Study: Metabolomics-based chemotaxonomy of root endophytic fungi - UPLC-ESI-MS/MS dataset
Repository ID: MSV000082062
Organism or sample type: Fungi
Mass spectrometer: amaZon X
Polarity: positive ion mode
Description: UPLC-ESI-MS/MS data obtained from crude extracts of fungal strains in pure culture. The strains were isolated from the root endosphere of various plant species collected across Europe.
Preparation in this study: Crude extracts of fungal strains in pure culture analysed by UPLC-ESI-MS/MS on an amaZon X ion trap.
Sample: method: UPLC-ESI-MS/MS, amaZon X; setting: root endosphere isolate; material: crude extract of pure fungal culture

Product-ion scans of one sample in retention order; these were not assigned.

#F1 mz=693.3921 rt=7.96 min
307.0893, 32 / 351.0832, 296 / 352.1333, 88 / 362.1225, 35 / 382.1797, 30 / 407.2109, 38 / 453.2203, 71 / 454.3755, 34 / 463.1972, 56 / 491.1837, 48 / 500.3704, 123 / 506.2881, 65 / 509.2369, 41 / 548.3206, 58 / 552.3004, 170 / 553.2976, 77 / 562.2587, 64 / 566.3029, 275 / 567.2701, 125 / 580.1746, 31 / 593.2546, 65 / 594.2444, 76 / 631.2485, 34 / 647.3431, 542 / 648.3517, 308 / 649.3868, 103 / 664.2297, 33 / 665.3503, 999 / 666.3461, 424 / 667.4245, 67 / 673.1989, 51 / 673.9964, 31 / 674.3206, 52 / 675.2969, 393 / 676.1840, 174 / 677.1857, 32

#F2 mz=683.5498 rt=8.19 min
333.1982, 26 / 350.1132, 20 / 351.1719, 86 / 352.2686, 28 / 353.1173, 80 / 369.1838, 103 / 371.2141, 80 / 628.2729, 62 / 629.1652, 54 / 646.3226, 999 / 647.2923, 619 / 648.3115, 78 / 664.1337, 24 / 664.3961, 33 / 665.1873, 48

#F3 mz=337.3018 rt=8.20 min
133.1474, 36 / 162.9906, 51 / 202.9909, 36 / 249.2412, 43 / 261.1825, 90 / 275.0820, 24 / 278.9282, 70 / 280.1155, 44 / 301.2399, 131 / 317.0186, 123 / 317.2533, 200 / 317.9593, 50 / 319.2159, 999 / 320.1860, 144 / 320.3525, 145 / 321.1246, 88

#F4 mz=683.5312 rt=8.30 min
335.1412, 43 / 345.1465, 21 / 349.1196, 33 / 350.1360, 29 / 351.1273, 152 / 352.1134, 37 / 353.1524, 61 / 367.1359, 207 / 368.1346, 78 / 369.1112, 257 / 370.0920, 72 / 371.1512, 66 / 372.2003, 21 / 428.2792, 23 / 536.2324, 33 / 628.3060, 120 / 629.3058, 23 / 645.3027, 47 / 646.3348, 999 / 647.3289, 527 / 648.3347, 140 / 663.2750, 66 / 664.3063, 170 / 664.6440, 25 / 665.2809, 262 / 665.8140, 23 / 666.2706, 80

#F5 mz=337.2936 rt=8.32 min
121.0505, 65 / 129.0217, 47 / 152.0593, 68 / 159.0666, 39 / 160.9318, 43 / 194.8969, 41 / 202.9687, 162 / 203.1685, 82 / 205.0476, 57 / 220.9656, 172 / 222.0072, 81 / 222.2195, 56 / 226.9466, 50 / 233.1348, 53 / 236.0189, 77 / 261.0898, 70 / 264.1117, 40 / 267.0830, 69 / 273.9682, 58 / 276.0675, 64 / 281.0673, 126 / 289.1209, 61 / 290.3019, 77 / 295.0090, 73 / 296.1676, 55 / 299.2033, 99 / 301.0887, 180 / 309.1277, 161 / 317.1445, 690 / 318.1768, 175 / 319.1639, 999 / 319.9559, 114 / 320.1984, 125 / 321.0450, 270 / 321.9960, 66 / 326.2719, 62

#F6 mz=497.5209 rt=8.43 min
371.1630, 999 / 372.1571, 266 / 439.1995, 40 / 478.2574, 57 / 479.1837, 125 / 480.2845, 55 / 481.1783, 65

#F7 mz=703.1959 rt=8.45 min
298.0291, 96 / 323.1632, 134 / 329.1736, 120 / 345.0938, 124 / 363.0706, 423 / 364.0448, 178 / 367.1507, 156 / 393.1718, 135 / 407.2226, 101 / 409.1748, 115 / 417.1506, 125 / 419.2099, 122 / 425.1649, 148 / 426.1069, 93 / 428.9952, 99 / 469.1847, 297 / 495.1439, 507 / 562.8069, 118 / 589.1139, 115 / 613.2979, 99 / 623.9705, 102 / 625.9307, 112 / 641.1700, 192 / 643.3320, 103 / 657.3029, 95 / 667.2744, 220 / 668.2308, 120 / 669.1537, 218 / 683.1793, 602 / 683.3791, 232 / 683.5242, 112 / 684.2137, 999 / 685.1048, 623 / 685.2836, 126 / 685.4862, 172 / 686.2547, 529

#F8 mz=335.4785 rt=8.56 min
127.0219, 32 / 142.1472, 56 / 203.0529, 35 / 207.0670, 999 / 208.0489, 72 / 208.1573, 21 / 217.0872, 25 / 238.1779, 34 / 259.1782, 35 / 276.3343, 26 / 276.6951, 30 / 277.2236, 37 / 288.1155, 26 / 294.2119, 111 / 295.2093, 22 / 299.0548, 32 / 307.0537, 21 / 313.1157, 21 / 316.1124, 27 / 317.2172, 774 / 318.2568, 119 / 319.0579, 57 / 319.3717, 43 / 321.0839, 25

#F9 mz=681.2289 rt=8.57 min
331.1667, 122 / 349.1100, 633 / 350.1924, 174 / 351.1249, 350 / 352.1209, 89 / 365.8946, 89 / 366.1135, 105 / 367.1230, 621 / 368.0303, 265 / 369.0835, 999 / 370.1050, 153 / 370.9962, 71 / 388.9418, 70 / 389.6819, 88 / 390.2561, 131 / 390.7189, 75 / 394.0745, 109 / 403.2906, 76 / 422.1811, 77 / 423.1497, 70 / 479.1562, 77 / 480.1097, 196 / 481.2193, 161 / 497.1704, 95 / 531.0077, 95 / 532.1862, 81 / 533.1283, 87 / 534.2247, 101 / 535.2323, 117 / 551.2603, 217 / 643.1100, 73 / 661.1952, 285 / 662.2323, 215 / 663.3512, 205 / 664.1674, 89 / 665.2603, 119

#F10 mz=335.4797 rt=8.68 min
127.1465, 24 / 133.1442, 23 / 147.0845, 20 / 151.0134, 56 / 160.0217, 25 / 161.1282, 26 / 168.1467, 24 / 200.0302, 27 / 201.1158, 31 / 205.2106, 23 / 207.0628, 883 / 208.0090, 50 / 230.9597, 38 / 241.0844, 26 / 247.9592, 38 / 250.9904, 34 / 253.9656, 28 / 259.0223, 25 / 259.2606, 33 / 275.3344, 28 / 277.2128, 144 / 279.9607, 24 / 289.1805, 43 / 290.9594, 22 / 294.2807, 73 / 308.8347, 38 / 315.6708, 21 / 316.2053, 35 / 317.1942, 999 / 318.2245, 232 / 319.0305, 22

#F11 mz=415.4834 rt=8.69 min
114.9738, 29 / 117.1596, 24 / 119.1009, 999 / 120.0700, 94 / 127.0660, 73 / 132.9896, 106 / 133.0907, 27 / 151.0034, 21 / 227.1001, 42 / 245.1468, 26 / 247.0077, 96 / 259.0167, 60 / 259.9597, 28 / 277.1281, 85 / 279.0588, 54 / 294.7021, 33 / 295.0572, 388 / 296.2753, 21 / 305.0938, 29 / 354.1781, 54 / 355.0311, 23 / 361.0533, 26 / 368.0217, 34 / 382.1161, 24 / 397.1482, 146 / 399.3943, 21

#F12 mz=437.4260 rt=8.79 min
189.0931, 123 / 243.1177, 162 / 250.0207, 106 / 265.1250, 116 / 273.0356, 244 / 277.3225, 122 / 279.1111, 157 / 279.8967, 106 / 303.0754, 721 / 304.0602, 198 / 306.0778, 105 / 307.1325, 133 / 310.0534, 103 / 319.2178, 157 / 324.1725, 105 / 349.1226, 172 / 361.0733, 188 / 370.1788, 147 / 375.1320, 137 / 378.2328, 109 / 382.1430, 113 / 390.0820, 125 / 390.9256, 160 / 391.2739, 244 / 393.1721, 110 / 396.0650, 121 / 400.2650, 279 / 403.2014, 115 / 407.1459, 118 / 417.1523, 135 / 418.2667, 999 / 419.1829, 598 / 419.3258, 116 / 420.2013, 266 / 421.2435, 207 / 428.2411, 180

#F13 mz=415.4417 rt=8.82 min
119.1013, 999 / 120.0612, 114 / 133.0455, 113 / 137.0638, 54 / 151.0346, 103 / 217.0057, 68 / 246.9938, 36 / 251.0114, 45 / 260.1219, 38 / 261.8965, 38 / 266.9910, 36 / 277.0164, 254 / 279.0113, 66 / 295.0711, 385 / 295.8762, 51 / 302.9703, 62 / 310.1720, 41 / 311.3029, 36 / 322.0867, 35 / 328.1465, 38 / 336.3525, 80 / 337.1781, 38 / 344.3090, 35 / 353.9271, 37 / 369.1557, 42 / 370.7725, 58 / 374.2059, 83 / 378.1605, 48 / 379.2616, 71 / 393.0610, 35 / 396.1591, 141 / 397.1646, 393 / 398.2216, 141 / 399.1581, 68 / 400.7094, 47 / 405.2095, 56

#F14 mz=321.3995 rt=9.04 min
239.0083, 35 / 247.1382, 29 / 251.0107, 29 / 260.0452, 21 / 261.1220, 35 / 264.0476, 51 / 265.1442, 39 / 267.0387, 201 / 275.0294, 245 / 276.0299, 26 / 277.1851, 40 / 277.9983, 163 / 278.9399, 103 / 283.1860, 95 / 284.2115, 23 / 287.9691, 35 / 289.0056, 35 / 291.0173, 56 / 292.0176, 125 / 293.0867, 999 / 294.1073, 169 / 301.2669, 349 / 303.0599, 784 / 303.7231, 28 / 304.0763, 102 / 305.0855, 52 / 306.0274, 232 / 307.0740, 71

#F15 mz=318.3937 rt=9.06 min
136.0844, 22 / 203.0529, 26 / 240.3032, 22 / 253.2246, 59 / 264.2681, 35 / 265.2260, 90 / 272.2407, 27 / 282.2235, 627 / 283.2673, 117 / 300.2545, 999 / 301.2931, 191

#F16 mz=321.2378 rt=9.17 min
107.0734, 29 / 162.9602, 25 / 179.1353, 34 / 237.1469, 22 / 238.9981, 21 / 245.1466, 25 / 252.2200, 49 / 265.1498, 82 / 267.0186, 105 / 268.0392, 30 / 275.0323, 98 / 277.9618, 85 / 278.2270, 29 / 278.9930, 95 / 279.7734, 30 / 283.2343, 228 / 284.2932, 40 / 289.0108, 61 / 290.9113, 26 / 291.9858, 53 / 293.0887, 404 / 294.0265, 43 / 294.1781, 20 / 301.2849, 448 / 302.2287, 44 / 303.0493, 999 / 304.0655, 250 / 305.0493, 137 / 306.0181, 179 / 307.0128, 34 / 309.8652, 20

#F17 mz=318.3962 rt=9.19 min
211.1090, 38 / 252.1112, 33 / 253.2172, 24 / 264.2081, 91 / 265.1975, 67 / 270.1962, 65 / 282.2449, 819 / 283.2475, 36 / 298.0629, 33 / 299.1590, 104 / 300.2531, 999 / 301.2864, 138 / 307.1893, 21

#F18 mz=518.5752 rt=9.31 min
184.0369, 268 / 213.0893, 27 / 315.1190, 23 / 319.2172, 43 / 330.0270, 24 / 337.2540, 21 / 339.2247, 21 / 345.0077, 25 / 360.2871, 85 / 397.3511, 29 / 483.1311, 29 / 499.2899, 75 / 500.2809, 999 / 501.2589, 249 / 502.2373, 60 / 502.4037, 33 / 508.2429, 25

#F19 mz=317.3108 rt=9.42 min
105.9594, 74 / 118.9904, 24 / 124.0530, 29 / 151.0842, 23 / 155.0324, 48 / 171.0263, 32 / 175.1146, 25 / 181.0298, 50 / 187.0030, 34 / 191.0842, 37 / 215.1877, 43 / 226.1154, 26 / 236.2136, 25 / 237.2720, 24 / 237.9594, 23 / 241.0219, 26 / 242.9973, 50 / 256.1781, 24 / 259.1156, 33 / 261.1093, 27 / 262.1636, 48 / 265.2094, 25 / 270.2919, 58 / 271.2289, 26 / 279.1615, 740 / 280.2349, 214 / 281.0963, 43 / 282.2805, 222 / 284.1469, 32 / 293.8655, 26 / 296.7494, 47 / 297.1772, 999 / 298.2128, 281 / 298.8044, 42 / 299.1687, 130 / 300.2885, 490

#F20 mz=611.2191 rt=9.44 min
182.1469, 28 / 203.0267, 78 / 317.1793, 255 / 318.1904, 80 / 319.0762, 49 / 321.0099, 85 / 323.0886, 37 / 336.0796, 55 / 337.0886, 999 / 338.0508, 116 / 355.0711, 27 / 361.1005, 25 / 395.2465, 32 / 456.1211, 28 / 468.0587, 32 / 484.3960, 310 / 485.3417, 67 / 486.0911, 23 / 501.1301, 32 / 502.1208, 456 / 503.0818, 46 / 503.2661, 25 / 551.1357, 23 / 555.0475, 29 / 565.0512, 24 / 569.3314, 31 / 575.0637, 36 / 576.0748, 34 / 577.2064, 26 / 591.4757, 45 / 592.0594, 62 / 592.2900, 61 / 593.1611, 47 / 594.0719, 28 / 594.2599, 46 / 595.0444, 27

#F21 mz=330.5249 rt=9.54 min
149.1453, 21 / 175.1155, 23 / 219.1153, 30 / 225.1464, 24 / 256.2514, 58 / 265.2317, 75 / 267.1580, 23 / 268.3142, 39 / 269.1335, 63 / 282.2903, 52 / 294.2745, 891 / 295.2380, 334 / 300.2462, 67 / 311.1280, 41 / 312.2702, 999 / 313.2089, 382 / 314.3710, 20

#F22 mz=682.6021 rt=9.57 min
257.0476, 43 / 268.1976, 41 / 327.1833, 39 / 330.2371, 70 / 367.1394, 56 / 368.1597, 55 / 369.1263, 116 / 389.3348, 46 / 391.2093, 57 / 421.1992, 52 / 468.1483, 50 / 475.2499, 238 / 476.2950, 60 / 518.2570, 40 / 520.3748, 37 / 525.2112, 154 / 526.1360, 52 / 527.1963, 61 / 534.2474, 154 / 542.3380, 46 / 555.1112, 47 / 593.0238, 48 / 599.2343, 40 / 621.3237, 47 / 623.1009, 42 / 644.4128, 61 / 645.3635, 45 / 649.4326, 43 / 653.3856, 63 / 662.3419, 68 / 663.3154, 349 / 663.9883, 55 / 664.3044, 240 / 665.3219, 999 / 666.2707, 204 / 680.4235, 85

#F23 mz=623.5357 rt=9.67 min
223.1729, 104 / 240.9906, 53 / 295.1275, 37 / 319.8654, 40 / 324.2406, 28 / 342.9903, 24 / 351.1132, 101 / 353.1501, 31 / 361.1653, 57 / 369.0772, 478 / 370.1346, 47 / 405.1603, 39 / 422.0846, 34 / 423.1454, 999 / 424.2415, 151 / 441.1571, 166 / 441.3063, 45 / 442.1276, 34 / 477.2631, 647 / 478.3004, 90 / 479.2407, 44 / 495.2118, 566 / 496.2239, 23 / 514.7406, 38 / 550.2456, 22 / 551.2080, 673 / 552.1520, 275 / 553.2366, 38 / 554.2408, 32 / 569.2043, 847 / 570.0814, 175 / 604.0399, 25 / 604.3247, 50 / 605.2660, 75 / 605.8994, 22 / 607.1080, 51

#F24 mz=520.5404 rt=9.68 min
184.0578, 999 / 185.0299, 41 / 417.1157, 24 / 421.0867, 35 / 502.2738, 754 / 503.2543, 208

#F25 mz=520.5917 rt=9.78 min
184.0361, 253 / 502.2959, 999 / 503.2728, 273 / 504.2338, 30

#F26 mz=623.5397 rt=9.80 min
302.2856, 201 / 321.0988, 279 / 330.2756, 120 / 349.0737, 225 / 351.0250, 123 / 369.0580, 329 / 370.2424, 110 / 412.3038, 354 / 419.2017, 115 / 423.1829, 548 / 441.1134, 111 / 456.4374, 137 / 457.4019, 197 / 477.3167, 185 / 495.1786, 152 / 496.2657, 224 / 519.2910, 100 / 545.2544, 98 / 551.1762, 413 / 552.1697, 204 / 569.1504, 381 / 569.3600, 114 / 570.2474, 357 / 571.2417, 104 / 576.1242, 178 / 578.2550, 138 / 587.1827, 112 / 588.3402, 400 / 589.2362, 110 / 604.0660, 252 / 604.2727, 128 / 605.1505, 465 / 606.3020, 999 / 607.1483, 982 / 607.3685, 122 / 613.5864, 100

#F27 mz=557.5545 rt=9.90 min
196.9335, 49 / 199.1315, 35 / 219.2679, 73 / 243.1788, 189 / 244.2109, 64 / 251.0265, 36 / 261.2592, 116 / 265.1096, 45 / 271.2600, 33 / 279.2105, 999 / 280.2106, 112 / 285.0531, 54 / 301.2021, 37 / 313.0854, 37 / 358.3033, 36 / 389.2305, 69 / 391.3047, 70 / 395.3584, 81 / 403.3609, 520 / 404.3874, 125 / 405.3818, 103 / 409.2718, 73 / 419.3475, 44 / 427.1664, 57 / 429.3719, 54 / 430.3038, 33 / 443.3751, 77 / 445.2841, 46 / 493.4116, 43 / 503.3691, 131 / 504.3745, 51 / 521.3920, 695 / 522.4274, 158 / 539.4097, 867 / 540.3719, 156 / 541.3499, 39

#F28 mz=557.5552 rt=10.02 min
243.2387, 110 / 279.2086, 470 / 280.2527, 118 / 302.2864, 78 / 319.2233, 75 / 320.1856, 75 / 321.0397, 112 / 327.1208, 147 / 353.1561, 999 / 379.1213, 75 / 395.2466, 91 / 403.4090, 273 / 407.3746, 84 / 409.2986, 159 / 411.2912, 82 / 429.3914, 91 / 439.2569, 85 / 478.3544, 113 / 501.2522, 82 / 511.2693, 101 / 514.0769, 113 / 521.4206, 298 / 522.3488, 242 / 526.4103, 106 / 527.3622, 133 / 528.5764, 88 / 538.3734, 983 / 538.9448, 115 / 539.3125, 843 / 539.5725, 110 / 539.9692, 159 / 540.3705, 541 / 541.2179, 233 / 541.4150, 162 / 548.0623, 85 / 555.1796, 213

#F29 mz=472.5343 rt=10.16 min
170.0397, 21 / 198.0841, 239 / 199.1200, 26 / 216.1410, 999 / 217.1145, 84 / 282.2820, 92 / 295.2007, 21 / 300.2383, 91 / 354.3038, 23 / 409.3333, 40 / 436.4528, 68 / 437.3570, 20 / 453.3134, 28 / 454.3979, 439 / 455.3794, 139

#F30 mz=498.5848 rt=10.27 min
236.1129, 106 / 478.4081, 34 / 479.3483, 36 / 480.3669, 999 / 481.3331, 390 / 482.3494, 62

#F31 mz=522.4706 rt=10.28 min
184.0534, 999 / 185.0394, 39 / 504.3235, 855 / 505.2879, 267

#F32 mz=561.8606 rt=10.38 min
159.1435, 84 / 305.3400, 96 / 307.1414, 98 / 315.2498, 78 / 319.1956, 154 / 321.2128, 106 / 385.2274, 97 / 387.4391, 93 / 399.3285, 360 / 400.2866, 102 / 403.3242, 95 / 405.3539, 104 / 413.4348, 256 / 414.3117, 78 / 417.3615, 260 / 419.4492, 320 / 420.4153, 180 / 421.2836, 198 / 431.3840, 669 / 432.4720, 138 / 433.4094, 388 / 435.3451, 115 / 445.3725, 325 / 446.5060, 98 / 447.3494, 77 / 449.3244, 300 / 451.3100, 74 / 459.5005, 93 / 463.3339, 139 / 464.3655, 73 / 507.3777, 130 / 525.4375, 896 / 526.4833, 288 / 543.4125, 999 / 544.4437, 390 / 545.5278, 106

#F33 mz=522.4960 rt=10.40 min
184.0662, 999 / 185.0020, 40 / 185.2383, 22 / 190.1781, 22 / 209.1719, 24 / 227.1047, 80 / 266.1984, 36 / 277.0509, 29 / 300.0596, 25 / 301.1687, 50 / 317.2094, 35 / 318.2716, 20 / 324.2405, 24 / 331.2718, 26 / 337.2677, 52 / 359.0600, 96 / 364.0219, 24 / 397.1769, 25 / 409.2629, 37 / 411.1826, 37 / 421.3784, 35 / 439.9906, 28 / 449.2225, 46 / 451.4285, 58 / 463.2950, 26 / 476.9905, 35 / 487.2690, 23 / 489.2918, 31 / 494.3653, 20 / 499.4885, 24 / 501.1157, 28 / 502.8537, 40 / 503.1737, 102 / 504.3080, 983 / 505.2757, 286 / 506.2716, 164

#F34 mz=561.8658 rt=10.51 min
277.1543, 109 / 293.2352, 96 / 305.2430, 130 / 307.2867, 181 / 319.1950, 197 / 321.2245, 140 / 333.1975, 102 / 349.2715, 91 / 385.3596, 136 / 399.3689, 195 / 400.2885, 89 / 403.2629, 172 / 405.3808, 281 / 413.3080, 216 / 417.3489, 270 / 419.3898, 359 / 427.3206, 227 / 428.3295, 90 / 431.4029, 831 / 432.4921, 170 / 433.3900, 287 / 435.3166, 242 / 445.4585, 340 / 446.4205, 107 / 447.4476, 101 / 449.3707, 297 / 450.3779, 200 / 459.3890, 109 / 463.4448, 253 / 464.3465, 175 / 525.4834, 999 / 526.4315, 424 / 542.3298, 322 / 542.6442, 162 / 543.4345, 984 / 544.4303, 609

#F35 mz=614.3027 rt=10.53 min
265.2555, 24 / 279.0958, 26 / 317.2037, 999 / 318.1711, 927 / 319.2765, 105 / 320.9492, 25 / 332.1238, 49 / 333.0814, 26 / 334.1215, 409 / 335.1106, 90 / 336.1636, 29 / 339.0988, 25 / 341.1757, 24 / 358.9742, 26 / 360.1374, 33 / 385.3285, 28 / 468.1745, 24 / 484.3505, 28 / 486.4552, 25 / 498.2878, 53 / 500.3178, 26 / 501.2630, 38 / 502.2061, 32 / 513.1445, 36 / 516.1713, 38 / 538.0992, 44 / 539.0816, 44 / 557.1671, 44 / 576.3707, 24 / 577.0885, 27 / 594.3706, 61 / 595.3139, 105 / 596.4069, 150 / 596.7757, 29 / 597.2258, 260 / 597.5289, 45

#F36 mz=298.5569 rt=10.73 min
134.0835, 24 / 135.1467, 32 / 159.0216, 49 / 189.0844, 83 / 217.8969, 78 / 261.2104, 55 / 268.3291, 83 / 270.2637, 43 / 279.1724, 999 / 280.1196, 169 / 282.0703, 140

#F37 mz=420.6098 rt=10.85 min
146.1056, 115 / 146.9438, 24 / 155.1074, 28 / 164.0788, 999 / 165.0692, 196 / 177.0845, 36 / 249.3031, 38 / 262.1548, 26 / 270.1788, 29 / 282.3256, 45 / 283.1703, 24 / 291.0905, 24 / 293.0474, 75 / 294.2185, 54 / 300.2065, 200 / 300.3606, 27 / 317.0532, 28 / 320.0230, 26 / 341.1726, 498 / 342.3309, 24 / 352.1155, 22 / 361.1989, 123 / 362.3033, 38 / 373.1154, 24 / 373.3072, 22 / 375.2916, 31 / 378.9910, 30 / 401.1245, 24 / 402.3403, 180 / 403.2914, 159 / 404.2736, 37

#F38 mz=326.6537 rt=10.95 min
184.1283, 28 / 186.2131, 999 / 187.2077, 122 / 307.0882, 260 / 308.0990, 57

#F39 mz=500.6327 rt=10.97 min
169.0950, 25 / 171.0637, 28 / 216.0914, 93 / 236.0982, 115 / 244.1294, 68 / 250.9691, 21 / 291.2236, 33 / 335.1675, 21 / 337.1131, 21 / 359.1872, 75 / 370.4138, 26 / 385.3342, 20 / 419.2346, 664 / 420.2411, 142 / 421.2077, 306 / 422.2174, 96 / 424.4518, 20 / 454.2816, 42 / 455.2595, 22 / 463.2465, 21 / 465.2546, 24 / 481.3442, 120 / 482.3613, 999 / 483.3736, 453 / 484.3713, 262 / 485.2822, 255 / 495.9281, 20 / 497.9757, 23

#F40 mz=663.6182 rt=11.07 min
317.2051, 110 / 335.1899, 646 / 336.2145, 127 / 351.1567, 26 / 523.3345, 999 / 524.3141, 310 / 525.3185, 63 / 644.3184, 38 / 645.1814, 20
